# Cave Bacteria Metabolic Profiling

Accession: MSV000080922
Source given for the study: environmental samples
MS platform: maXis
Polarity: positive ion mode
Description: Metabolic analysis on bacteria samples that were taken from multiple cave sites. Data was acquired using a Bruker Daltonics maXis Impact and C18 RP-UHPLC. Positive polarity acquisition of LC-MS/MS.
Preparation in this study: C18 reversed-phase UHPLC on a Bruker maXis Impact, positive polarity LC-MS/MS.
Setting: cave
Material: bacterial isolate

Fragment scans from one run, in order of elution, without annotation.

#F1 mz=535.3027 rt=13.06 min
mz | 140.0401 | 153.0131 | 199.0501 | 215.0993 | 271.1079 | 282.2685 | 283.2746 | 288.1509 | 307.8371 | 341.8085 | 345.2125 | 355.2441 | 371.1312 | 415.0722 | 444.7982 | 453.7677 | 533.3199 | 535.3049
rel_int | 10 | 10 | 9 | 9 | 18 | 25 | 10 | 9 | 9 | 10 | 12 | 10 | 9 | 11 | 10 | 15 | 12 | 100

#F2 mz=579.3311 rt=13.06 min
mz | 101.0078 | 119.0814 | 163.0748 | 267.0485 | 271.1374 | 291.1448 | 293.2037 | 301.1337 | 302.1337 | 325.1810 | 327.2155 | 369.1465 | 373.2135 | 443.1243 | 444.1173 | 491.2605 | 532.2233 | 579.3323
rel_int | 9 | 8 | 8 | 8 | 8 | 8 | 10 | 8 | 8 | 8 | 14 | 8 | 8 | 9 | 9 | 8 | 8 | 100

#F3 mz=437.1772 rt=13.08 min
mz | 157.9653 | 158.9913 | 166.9895 | 174.9840 | 176.9921 | 185.0183 | 205.0115 | 217.0514 | 230.0675 | 301.0846 | 313.1558 | 323.1450 | 325.2078 | 327.2129 | 369.1489 | 434.4402 | 435.3272 | 437.1784
rel_int | 7 | 6 | 6 | 8 | 6 | 6 | 7 | 6 | 8 | 7 | 6 | 7 | 6 | 9 | 7 | 7 | 7 | 100

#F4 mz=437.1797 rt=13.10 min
mz | 116.9677 | 149.1315 | 157.0253 | 171.0028 | 171.0262 | 187.0222 | 197.9977 | 211.1449 | 213.9995 | 236.1619 | 303.1043 | 315.1548 | 327.2132 | 333.1569 | 355.1374 | 435.2531 | 435.3134 | 437.1768
rel_int | 8 | 8 | 7 | 6 | 9 | 7 | 6 | 7 | 7 | 6 | 8 | 6 | 6 | 7 | 7 | 7 | 11 | 100

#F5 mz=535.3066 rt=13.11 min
mz | 111.0845 | 199.0539 | 208.1139 | 217.0694 | 224.1162 | 233.0807 | 282.2720 | 287.1203 | 301.1284 | 301.2051 | 318.7858 | 354.9714 | 396.0763 | 397.7775 | 426.7792 | 487.3054 | 533.1840 | 535.3056
rel_int | 10 | 10 | 11 | 11 | 11 | 10 | 15 | 10 | 11 | 14 | 12 | 11 | 11 | 10 | 10 | 10 | 11 | 100

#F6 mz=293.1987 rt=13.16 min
mz | 90.9797 | 99.0260 | 105.0673 | 110.9564 | 115.9599 | 116.9653 | 117.9554 | 119.9522 | 133.9700 | 163.1054 | 193.1548 | 205.1019 | 211.9400 | 229.9515 | 247.9585 | 251.1456 | 265.2457 | 291.2570
rel_int | 9 | 9 | 7 | 7 | 100 | 17 | 69 | 14 | 23 | 7 | 8 | 7 | 15 | 18 | 8 | 9 | 8 | 9

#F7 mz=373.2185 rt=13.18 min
mz | 90.9719 | 116.0618 | 135.9654 | 137.0872 | 141.0627 | 159.9875 | 162.9643 | 189.0903 | 218.1563 | 264.0876 | 325.1988 | 326.2018 | 327.2148 | 327.9141 | 328.2145 | 335.1379 | 337.8836 | 371.2080
rel_int | 15 | 11 | 15 | 10 | 11 | 12 | 10 | 11 | 10 | 11 | 10 | 15 | 100 | 10 | 34 | 11 | 15 | 34

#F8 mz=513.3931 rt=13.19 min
mz | 101.0697 | 174.9837 | 193.0744 | 245.0775 | 251.0161 | 256.2583 | 283.0346 | 284.2632 | 288.1573 | 302.1921 | 343.2119 | 344.2128 | 345.2343 | 363.7733 | 378.1792 | 381.2663 | 390.1826 | 513.3952
rel_int | 6 | 5 | 5 | 5 | 5 | 5 | 5 | 5 | 5 | 5 | 7 | 8 | 6 | 5 | 5 | 6 | 5 | 100

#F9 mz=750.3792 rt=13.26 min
mz | 133.0766 | 147.0775 | 211.1178 | 304.1751 | 343.2046 | 386.2736 | 399.1698 | 540.9388 | 609.3673 | 693.3208 | 694.4213 | 709.3536 | 710.3554 | 711.3555 | 711.4724 | 711.5280 | 712.3578 | 713.3593
rel_int | 3 | 3 | 3 | 4 | 6 | 3 | 5 | 3 | 3 | 8 | 3 | 100 | 50 | 37 | 3 | 3 | 14 | 3

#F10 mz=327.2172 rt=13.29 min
mz | 115.9590 | 116.9679 | 117.9566 | 118.9619 | 192.8641 | 202.8624 | 215.8813 | 217.8764 | 220.8603 | 228.8882 | 230.8562 | 233.8907 | 238.8734 | 243.8745 | 245.8720 | 261.8827 | 325.2023 | 327.2172
rel_int | 14 | 9 | 10 | 8 | 11 | 10 | 12 | 7 | 8 | 10 | 11 | 15 | 7 | 15 | 11 | 9 | 16 | 100

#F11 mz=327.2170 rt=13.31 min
mz | 115.9597 | 116.9657 | 126.9686 | 192.8673 | 203.8820 | 212.8721 | 215.8804 | 220.8594 | 222.8551 | 225.1175 | 228.8867 | 233.8911 | 235.8856 | 238.8717 | 243.8762 | 253.9024 | 325.1992 | 327.2172
rel_int | 9 | 9 | 9 | 10 | 10 | 7 | 19 | 10 | 7 | 7 | 9 | 20 | 10 | 13 | 14 | 14 | 18 | 100

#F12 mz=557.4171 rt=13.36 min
mz | 144.0743 | 164.9122 | 196.0991 | 198.9654 | 220.9215 | 233.0672 | 257.2389 | 288.0827 | 299.1483 | 301.1974 | 306.9720 | 317.1935 | 327.2174 | 329.1494 | 330.2357 | 386.2538 | 447.2004 | 557.4176
rel_int | 11 | 9 | 11 | 10 | 10 | 21 | 10 | 9 | 9 | 9 | 11 | 9 | 13 | 10 | 13 | 9 | 10 | 100

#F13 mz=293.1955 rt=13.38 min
mz | 78.9228 | 98.9571 | 113.0660 | 115.9597 | 116.9658 | 117.9546 | 119.9504 | 125.9568 | 129.9559 | 133.9686 | 134.1012 | 158.9581 | 187.9601 | 229.9463 | 247.9559 | 252.9702 | 291.1609 | 291.2581
rel_int | 6 | 9 | 7 | 100 | 12 | 79 | 16 | 9 | 8 | 21 | 6 | 6 | 9 | 30 | 15 | 7 | 7 | 20

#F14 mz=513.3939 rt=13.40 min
mz | 85.0959 | 131.0390 | 177.0006 | 200.2009 | 211.0252 | 256.2498 | 264.1129 | 283.2473 | 297.0238 | 328.2180 | 331.1356 | 337.0431 | 343.2072 | 374.2267 | 377.2365 | 381.8286 | 457.9322 | 513.3923
rel_int | 5 | 5 | 8 | 4 | 5 | 7 | 4 | 8 | 6 | 7 | 4 | 5 | 7 | 5 | 6 | 5 | 5 | 100

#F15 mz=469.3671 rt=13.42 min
mz | 109.0941 | 124.0801 | 162.9854 | 172.9848 | 186.9930 | 189.0024 | 190.9943 | 209.0777 | 221.0011 | 251.0974 | 343.1684 | 380.2376 | 422.2451 | 466.5154 | 467.2419 | 467.3094 | 467.5174 | 469.3663
rel_int | 5 | 5 | 6 | 4 | 4 | 5 | 6 | 4 | 5 | 4 | 4 | 4 | 5 | 7 | 5 | 4 | 10 | 100

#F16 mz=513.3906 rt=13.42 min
mz | 84.0412 | 88.0755 | 146.0156 | 167.0067 | 207.0906 | 272.1291 | 303.2532 | 316.7934 | 328.2230 | 329.2177 | 343.2015 | 379.2576 | 397.7805 | 413.8002 | 443.1267 | 470.3635 | 471.7872 | 513.3924
rel_int | 8 | 6 | 7 | 6 | 6 | 6 | 6 | 8 | 9 | 6 | 10 | 6 | 6 | 8 | 8 | 7 | 6 | 100

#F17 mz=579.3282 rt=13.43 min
mz | 115.9652 | 225.0531 | 247.1944 | 259.1423 | 268.9252 | 301.1262 | 309.1907 | 327.2151 | 328.2201 | 330.2499 | 343.2021 | 373.2200 | 374.2224 | 429.1431 | 447.2758 | 577.4216 | 577.4647 | 579.3292
rel_int | 15 | 13 | 12 | 13 | 14 | 17 | 12 | 28 | 22 | 13 | 12 | 20 | 20 | 12 | 12 | 19 | 18 | 100

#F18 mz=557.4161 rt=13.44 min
mz | 167.9843 | 216.1728 | 234.0847 | 272.0635 | 277.1261 | 293.1891 | 299.1859 | 325.2027 | 327.2320 | 328.2276 | 330.0260 | 351.1817 | 353.1476 | 513.2306 | 555.2353 | 555.3921 | 555.6170 | 557.4207
rel_int | 12 | 13 | 14 | 13 | 12 | 14 | 16 | 23 | 12 | 13 | 15 | 17 | 13 | 13 | 12 | 13 | 15 | 100

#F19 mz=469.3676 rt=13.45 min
mz | 115.9630 | 161.0121 | 189.0141 | 198.9944 | 200.2205 | 231.0927 | 270.2992 | 284.1151 | 287.1116 | 287.8328 | 326.1340 | 339.1445 | 357.9800 | 378.8125 | 466.5167 | 467.3463 | 467.5223 | 469.3661
rel_int | 4 | 4 | 5 | 4 | 4 | 4 | 4 | 5 | 4 | 4 | 5 | 4 | 5 | 4 | 8 | 4 | 5 | 100

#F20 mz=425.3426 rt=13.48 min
mz | 142.9977 | 145.0109 | 154.9859 | 156.9702 | 158.9865 | 160.9800 | 170.9878 | 174.9865 | 184.9785 | 187.0004 | 188.9981 | 198.9952 | 199.0161 | 231.0140 | 279.0850 | 341.1825 | 379.1828 | 425.3442
rel_int | 7 | 8 | 7 | 8 | 10 | 8 | 9 | 13 | 13 | 11 | 7 | 12 | 14 | 7 | 6 | 10 | 7 | 100

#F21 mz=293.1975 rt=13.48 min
mz | 97.9486 | 98.9572 | 107.0833 | 115.9598 | 116.9628 | 117.9558 | 118.9609 | 119.9500 | 126.9617 | 133.9710 | 135.9669 | 145.9603 | 147.0984 | 193.1816 | 211.9367 | 229.9478 | 233.1246 | 293.1935
rel_int | 9 | 10 | 8 | 100 | 13 | 57 | 11 | 10 | 12 | 13 | 11 | 7 | 7 | 7 | 14 | 22 | 8 | 10

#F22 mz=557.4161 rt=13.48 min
mz | 137.0891 | 143.0381 | 191.1068 | 233.0821 | 253.0318 | 273.0873 | 290.2015 | 311.1790 | 344.1964 | 371.2179 | 373.2143 | 394.8560 | 414.3015 | 419.1830 | 422.1795 | 437.8101 | 555.4481 | 557.4172
rel_int | 14 | 9 | 8 | 10 | 8 | 9 | 8 | 8 | 9 | 9 | 9 | 9 | 8 | 9 | 9 | 10 | 14 | 100

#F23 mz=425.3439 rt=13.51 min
mz | 117.9557 | 124.9850 | 143.0067 | 145.0075 | 158.9879 | 173.0141 | 176.9819 | 185.0003 | 186.9723 | 188.9962 | 197.0611 | 200.9903 | 201.0179 | 203.0128 | 237.1142 | 337.1523 | 405.1962 | 425.3418
rel_int | 9 | 7 | 10 | 7 | 8 | 10 | 9 | 18 | 8 | 13 | 6 | 7 | 6 | 12 | 7 | 7 | 7 | 100

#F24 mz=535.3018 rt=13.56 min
mz | 105.0302 | 140.0388 | 162.0453 | 207.0163 | 260.9501 | 274.7817 | 287.1588 | 301.1971 | 304.9517 | 328.0861 | 329.2294 | 334.7942 | 348.9590 | 363.7704 | 363.8255 | 365.7883 | 426.7876 | 535.3033
rel_int | 15 | 12 | 10 | 12 | 12 | 10 | 10 | 13 | 10 | 13 | 14 | 10 | 11 | 11 | 11 | 11 | 12 | 100

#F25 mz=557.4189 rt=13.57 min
mz | 107.9617 | 181.0483 | 189.0789 | 233.0679 | 255.0398 | 275.1080 | 299.1859 | 308.9880 | 343.2118 | 355.1013 | 376.2404 | 418.2314 | 423.2586 | 425.0353 | 445.3021 | 468.9850 | 473.1741 | 557.4185
rel_int | 9 | 7 | 7 | 11 | 7 | 9 | 7 | 8 | 9 | 6 | 8 | 8 | 10 | 7 | 7 | 9 | 7 | 100

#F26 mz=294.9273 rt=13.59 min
mz | 91.0533 | 98.9604 | 115.9591 | 116.9666 | 117.9549 | 118.9537 | 119.9510 | 125.9538 | 126.9631 | 133.9673 | 135.9668 | 145.9677 | 158.9631 | 169.9532 | 211.9389 | 229.9474 | 231.9428 | 247.9589
rel_int | 11 | 9 | 100 | 8 | 88 | 10 | 38 | 8 | 8 | 19 | 8 | 7 | 10 | 8 | 17 | 19 | 20 | 17

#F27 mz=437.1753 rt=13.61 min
mz | 90.9774 | 145.0109 | 158.9905 | 174.9844 | 185.9785 | 203.0089 | 277.1723 | 285.0975 | 287.1552 | 301.1245 | 301.2115 | 302.0292 | 303.1111 | 303.1838 | 325.1968 | 327.1397 | 327.2200 | 437.1742
rel_int | 12 | 9 | 9 | 7 | 9 | 8 | 8 | 8 | 7 | 8 | 11 | 7 | 9 | 7 | 17 | 7 | 7 | 100

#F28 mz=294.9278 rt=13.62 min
mz | 93.0672 | 97.0985 | 115.9589 | 117.9553 | 118.9560 | 119.9498 | 126.9639 | 128.9561 | 133.9703 | 135.9647 | 139.9949 | 176.9916 | 179.1064 | 211.9348 | 225.1185 | 229.9492 | 247.9572 | 249.9552
rel_int | 9 | 8 | 100 | 93 | 15 | 15 | 9 | 15 | 30 | 11 | 9 | 8 | 9 | 24 | 9 | 17 | 13 | 11

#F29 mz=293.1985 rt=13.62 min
mz | 90.9717 | 99.9494 | 115.9266 | 115.9606 | 116.9669 | 117.9553 | 117.9859 | 118.9608 | 119.9494 | 133.9672 | 187.1405 | 211.9381 | 213.9320 | 229.9485 | 240.8909 | 247.9585 | 249.9489 | 291.2580
rel_int | 11 | 12 | 10 | 100 | 19 | 85 | 10 | 15 | 21 | 18 | 11 | 14 | 22 | 22 | 11 | 14 | 10 | 11

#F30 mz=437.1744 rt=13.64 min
mz | 50.9766 | 79.0514 | 95.0817 | 107.9631 | 130.9406 | 139.0014 | 167.0138 | 173.0031 | 190.9965 | 199.0234 | 273.1389 | 279.2203 | 294.2066 | 301.2018 | 327.2136 | 351.1686 | 435.3020 | 437.1753
rel_int | 7 | 7 | 7 | 6 | 6 | 6 | 6 | 7 | 7 | 6 | 6 | 6 | 6 | 11 | 7 | 7 | 11 | 100
